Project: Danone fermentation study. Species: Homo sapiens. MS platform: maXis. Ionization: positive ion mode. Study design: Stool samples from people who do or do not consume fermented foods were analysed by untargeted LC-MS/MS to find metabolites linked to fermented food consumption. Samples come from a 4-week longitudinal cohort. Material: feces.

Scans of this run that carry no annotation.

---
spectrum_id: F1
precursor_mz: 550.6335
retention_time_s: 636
msms:
  550.629: 100
  548.524: 2
  548.353: 3
  547.349: 3
  538.495: 2
  535.846: 2
  532.437: 2
  527.983: 4
  517.462: 2
  511.373: 2
  510.985: 2
  481.268: 2
  478.493: 2
  390.942: 2
  366.742: 2
  351.218: 3
  338.110: 2
  337.104: 3
  332.006: 2
  299.352: 3
  298.345: 23
  293.291: 2
  280.258: 2
  254.249: 2
  184.888: 2
  145.100: 2
  132.986: 2
  101.071: 2

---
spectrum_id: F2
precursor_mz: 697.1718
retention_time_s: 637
msms:
  679.462: 44
  621.422: 60
  563.376: 100
  554.375: 69
  525.351: 60
  505.334: 71
  496.830: 74
  496.337: 42
  467.307: 58
  447.294: 73
  438.288: 77
  409.267: 88
  389.253: 49
  380.752: 34
  380.241: 65
  331.218: 48
  325.230: 40
  313.200: 48
  305.873: 39
  273.190: 42
  267.178: 85
  247.827: 47
  244.165: 44
  233.175: 42
  186.125: 62
  175.133: 46
  117.091: 67
  99.079: 41

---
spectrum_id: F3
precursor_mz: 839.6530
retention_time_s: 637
msms:
  839.661: 100
  837.616: 7
  837.566: 4
  837.233: 5
  837.049: 4
  836.683: 6
  836.554: 4
  835.715: 8
  821.542: 7
  803.220: 4
  784.539: 6
  771.511: 3
  769.625: 4
  752.063: 4
  707.158: 5
  706.814: 7
  706.485: 11
  706.147: 6
  705.483: 4
  687.017: 4
  665.621: 4
  491.450: 4
  337.110: 7
  310.279: 6
  309.276: 4
  255.059: 4
  117.090: 4
  101.074: 4

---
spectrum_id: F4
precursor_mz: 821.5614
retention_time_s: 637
msms:
  821.557: 100
  819.902: 26
  819.846: 5
  819.572: 11
  819.412: 5
  818.935: 6
  818.583: 11
  818.037: 6
  817.664: 7
  815.654: 5
  806.548: 10
  804.544: 5
  804.211: 12
  803.911: 7
  803.547: 23
  803.225: 49
  802.887: 20
  756.975: 5
  708.927: 5
  706.491: 21
  706.318: 6
  642.446: 6
  625.914: 6
  568.902: 6
  408.261: 5
  399.228: 5
  258.176: 6
  87.045: 15

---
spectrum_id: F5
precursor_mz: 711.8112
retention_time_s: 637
msms:
  709.986: 14
  709.593: 19
  708.591: 13
  708.488: 38
  708.158: 35
  707.820: 100
  707.489: 25
  700.202: 18
  642.519: 15
  641.511: 19
  621.440: 13
  611.918: 17
  564.375: 15
  446.274: 14
  403.250: 17
  385.241: 13
  369.242: 21
  367.143: 21
  366.145: 53
  365.130: 27
  337.100: 44
  329.879: 19
  235.168: 13
  226.957: 18
  207.015: 12
  117.092: 19
  87.043: 20

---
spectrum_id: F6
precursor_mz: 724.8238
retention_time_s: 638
msms:
  724.820: 100
  723.158: 17
  722.596: 6
  722.512: 7
  721.635: 6
  721.490: 12
  709.825: 6
  707.154: 12
  706.819: 42
  706.485: 76
  706.153: 69
  706.065: 8
  705.801: 6
  686.443: 27
  685.435: 71
  432.288: 5
  409.271: 5
  337.103: 6
  200.127: 7
  175.131: 7
  101.096: 6
  87.044: 9
  81.032: 9

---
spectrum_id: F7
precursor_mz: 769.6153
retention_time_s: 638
msms:
  769.621: 100
  767.600: 4
  767.519: 5
  766.635: 3
  766.554: 3
  765.519: 4
  738.839: 3
  728.506: 2
  715.493: 3
  712.810: 2
  706.482: 6
  706.151: 5
  488.283: 3
  425.222: 3
  421.968: 3
  406.897: 3
  389.246: 3
  368.267: 2
  366.932: 2
  306.211: 2
  291.161: 2
  247.121: 2
  201.011: 2
  175.134: 3
  162.910: 2
  147.121: 4
  123.077: 2
  101.068: 3

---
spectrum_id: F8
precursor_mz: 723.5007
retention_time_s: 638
msms:
  723.495: 87
  721.816: 27
  721.636: 41
  721.569: 33
  721.489: 33
  720.637: 31
  719.999: 26
  717.821: 18
  706.545: 19
  706.491: 26
  706.457: 20
  706.143: 35
  686.433: 32
  685.435: 100
  679.462: 18
  619.394: 19
  350.226: 17
  283.265: 38
  157.127: 17
  101.072: 18
  87.043: 36

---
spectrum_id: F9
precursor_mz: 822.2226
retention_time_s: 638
msms:
  822.220: 100
  820.563: 40
  820.245: 29
  819.901: 35
  819.672: 6
  819.586: 17
  819.255: 10
  818.917: 9
  818.583: 12
  804.231: 10
  803.938: 8
  803.889: 16
  803.551: 33
  803.229: 69
  802.889: 38
  773.026: 7
  763.103: 6
  707.158: 9
  706.470: 9
  706.151: 9
  203.125: 8
  200.124: 10
  157.120: 11
  117.093: 9
  115.073: 9
  99.080: 8
  87.044: 18
  81.029: 9

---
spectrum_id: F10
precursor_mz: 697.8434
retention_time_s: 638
msms:
  679.462: 38
  612.410: 33
  563.374: 66
  525.853: 49
  525.350: 37
  505.337: 63
  496.334: 44
  467.311: 73
  447.289: 53
  438.792: 53
  438.286: 100
  409.270: 67
  389.257: 48
  380.243: 27
  331.215: 39
  325.217: 56
  313.197: 33
  286.856: 29
  273.184: 28
  267.178: 71
  248.167: 42
  247.829: 47
  233.174: 33
  186.124: 36
  175.134: 51
  157.102: 27
  117.091: 52
  99.081: 38

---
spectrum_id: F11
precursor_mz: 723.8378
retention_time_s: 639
msms:
  723.846: 17
  721.802: 11
  721.609: 17
  721.489: 27
  720.637: 15
  707.056: 11
  706.825: 21
  706.485: 36
  706.150: 83
  686.444: 42
  685.436: 100
  679.464: 11
  554.373: 13
  363.246: 13
  331.215: 12
  284.269: 13
  215.149: 17
  200.119: 18
  175.133: 13
  145.084: 12
  81.031: 13

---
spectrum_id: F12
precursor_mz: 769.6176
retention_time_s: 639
msms:
  769.615: 100
  767.868: 3
  767.653: 5
  767.587: 6
  767.430: 4
  766.646: 3
  766.491: 4
  765.655: 3
  765.564: 3
  744.493: 4
  733.484: 2
  706.475: 4
  706.158: 10
  699.985: 2
  652.241: 3
  650.567: 3
  586.372: 2
  559.506: 3
  496.349: 3
  335.063: 3
  324.893: 3
  284.271: 3
  283.265: 5
  214.986: 3
  145.091: 3
  117.088: 3
  101.978: 3
  101.069: 6
